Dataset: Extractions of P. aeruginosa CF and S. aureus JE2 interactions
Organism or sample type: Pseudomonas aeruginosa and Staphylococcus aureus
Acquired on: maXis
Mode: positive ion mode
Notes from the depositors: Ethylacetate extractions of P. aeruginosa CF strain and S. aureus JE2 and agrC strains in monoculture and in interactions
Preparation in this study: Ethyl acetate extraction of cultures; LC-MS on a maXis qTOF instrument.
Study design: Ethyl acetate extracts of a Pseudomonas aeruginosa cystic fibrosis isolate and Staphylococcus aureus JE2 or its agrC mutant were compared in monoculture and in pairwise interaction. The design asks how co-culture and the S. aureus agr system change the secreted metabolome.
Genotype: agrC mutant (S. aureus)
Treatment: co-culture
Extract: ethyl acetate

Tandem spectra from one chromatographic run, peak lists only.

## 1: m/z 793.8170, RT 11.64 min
226.9386; 95 | 288.1881; 154 | 320.8472; 89 | 430.8963; 120 | 485.3735; 79 | 508.5241; 999 | 509.5301; 402 | 510.5319; 146 | 591.5041; 80 | 703.2294; 90

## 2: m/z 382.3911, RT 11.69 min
50.0422; 27 | 115.9825; 21 | 121.1005; 20 | 158.1491; 145 | 159.1503; 44 | 172.1615; 32 | 211.0572; 21 | 318.2465; 34 | 370.2577; 22 | 382.3901; 999

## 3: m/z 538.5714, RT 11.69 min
100.1111; 101 | 193.2317; 88 | 226.9534; 88 | 255.2836; 102 | 282.3010; 238 | 284.3190; 102 | 286.2982; 93 | 478.5233; 124 | 536.5610; 174 | 538.5723; 999

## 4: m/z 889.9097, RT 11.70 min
150.9310; 47 | 158.9616; 102 | 226.9428; 107 | 352.8809; 48 | 382.3233; 47 | 382.3900; 999 | 383.3958; 319 | 501.3047; 49 | 511.5514; 61 | 524.8217; 49

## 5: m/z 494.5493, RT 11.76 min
158.9559; 26 | 181.1941; 24 | 226.9414; 74 | 242.2763; 52 | 254.2715; 35 | 258.2687; 24 | 270.3106; 53 | 492.4083; 35 | 492.5302; 47 | 494.5478; 999

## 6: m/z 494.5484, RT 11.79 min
144.0620; 23 | 218.8419; 20 | 226.9449; 28 | 242.2720; 62 | 254.2385; 21 | 254.2765; 22 | 270.3112; 29 | 294.9268; 28 | 478.5195; 27 | 494.5478; 999

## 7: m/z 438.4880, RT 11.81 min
105.9448; 73 | 186.2033; 67 | 216.9201; 64 | 243.9425; 64 | 244.2503; 64 | 270.2582; 76 | 284.2955; 79 | 361.7366; 69 | 382.8981; 64 | 438.4845; 999

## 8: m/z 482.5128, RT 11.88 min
226.2406; 39 | 254.2753; 202 | 255.2789; 57 | 258.2695; 46 | 259.2752; 32 | 282.3045; 32 | 464.5027; 80 | 465.4976; 32 | 480.5310; 114 | 482.5130; 999

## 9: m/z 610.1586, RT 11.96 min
158.9617; 153 | 221.0744; 110 | 255.2168; 108 | 299.0459; 117 | 355.0548; 183 | 357.0448; 112 | 492.5299; 110 | 510.5391; 999 | 511.5473; 309 | 512.5406; 167

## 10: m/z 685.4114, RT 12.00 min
226.9450; 149 | 311.2891; 97 | 383.0617; 106 | 426.3597; 118 | 431.4335; 93 | 510.5519; 93 | 643.2591; 106 | 644.2770; 101 | 682.9370; 93 | 685.4108; 999

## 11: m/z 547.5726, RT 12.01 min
218.9037; 155 | 226.9399; 122 | 268.2911; 661 | 269.3010; 418 | 270.3138; 111 | 352.8942; 168 | 495.2760; 109 | 544.4921; 174 | 545.3622; 216 | 547.5674; 999

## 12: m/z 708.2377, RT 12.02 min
226.9399; 204 | 333.0225; 139 | 651.1874; 375 | 653.1641; 190 | 667.2137; 999 | 668.2188; 264 | 669.2126; 262 | 670.2147; 329 | 671.1984; 144 | 708.2357; 848

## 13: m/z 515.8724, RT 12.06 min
243.9294; 96 | 254.2667; 144 | 283.3075; 131 | 284.3138; 121 | 288.3109; 118 | 494.5214; 118 | 511.5413; 127 | 512.5490; 999 | 513.4767; 111 | 513.5491; 448

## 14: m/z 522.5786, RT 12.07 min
270.3062; 55 | 271.3050; 14 | 372.6666; 10 | 453.2781; 11 | 464.5006; 24 | 465.5115; 12 | 506.5508; 14 | 520.5435; 13 | 520.5562; 14 | 522.5788; 999

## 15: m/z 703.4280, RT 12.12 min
158.9542; 99 | 226.9400; 97 | 335.2107; 82 | 383.0890; 87 | 430.8962; 150 | 443.4339; 90 | 499.1413; 82 | 510.5388; 96 | 511.5610; 85 | 703.4308; 999

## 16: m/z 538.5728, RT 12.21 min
252.2558; 84 | 282.3037; 274 | 290.0322; 94 | 332.0771; 113 | 404.9094; 87 | 520.5562; 185 | 521.5624; 93 | 536.5620; 105 | 536.5814; 190 | 538.5706; 999

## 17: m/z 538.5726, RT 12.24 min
226.9424; 79 | 282.3065; 250 | 286.3062; 101 | 336.9182; 120 | 478.5129; 100 | 520.5640; 229 | 521.5654; 78 | 535.1074; 75 | 536.5706; 200 | 538.5739; 999

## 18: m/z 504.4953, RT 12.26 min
105.0311; 120 | 133.0785; 102 | 191.9060; 110 | 243.9353; 91 | 315.3806; 116 | 352.8809; 100 | 437.2196; 99 | 502.3914; 93 | 502.4724; 116 | 504.4946; 999

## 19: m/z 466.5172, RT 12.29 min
85.9578; 85 | 171.0110; 64 | 183.0689; 67 | 203.0900; 73 | 226.9366; 80 | 270.2156; 71 | 329.1169; 69 | 463.2776; 98 | 464.5018; 67 | 466.5185; 999

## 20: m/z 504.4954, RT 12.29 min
216.9240; 266 | 243.9300; 261 | 256.2487; 378 | 256.2990; 297 | 284.2769; 243 | 328.1861; 239 | 417.2325; 252 | 458.8076; 288 | 502.4821; 531 | 504.4970; 999

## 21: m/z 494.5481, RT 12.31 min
107.0848; 40 | 126.1277; 26 | 171.1151; 28 | 242.2726; 29 | 254.2797; 30 | 255.2772; 31 | 270.3088; 26 | 378.3990; 35 | 492.4895; 29 | 494.5479; 999

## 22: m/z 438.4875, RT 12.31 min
162.0432; 40 | 214.2447; 54 | 241.2919; 35 | 242.2737; 34 | 313.7498; 37 | 313.7815; 33 | 343.8101; 32 | 360.2732; 38 | 401.2134; 38 | 438.4858; 999

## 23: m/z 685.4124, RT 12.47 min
158.9561; 10 | 190.9147; 8 | 216.9117; 11 | 226.9434; 8 | 243.9487; 8 | 311.2869; 8 | 316.2578; 8 | 322.8538; 8 | 371.0432; 8 | 685.4123; 999

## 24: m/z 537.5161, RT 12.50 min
153.1396; 91 | 281.2859; 182 | 282.2674; 999 | 283.2710; 232 | 286.3098; 122 | 299.2966; 223 | 299.7415; 93 | 300.3035; 119 | 534.5519; 93 | 537.5172; 592
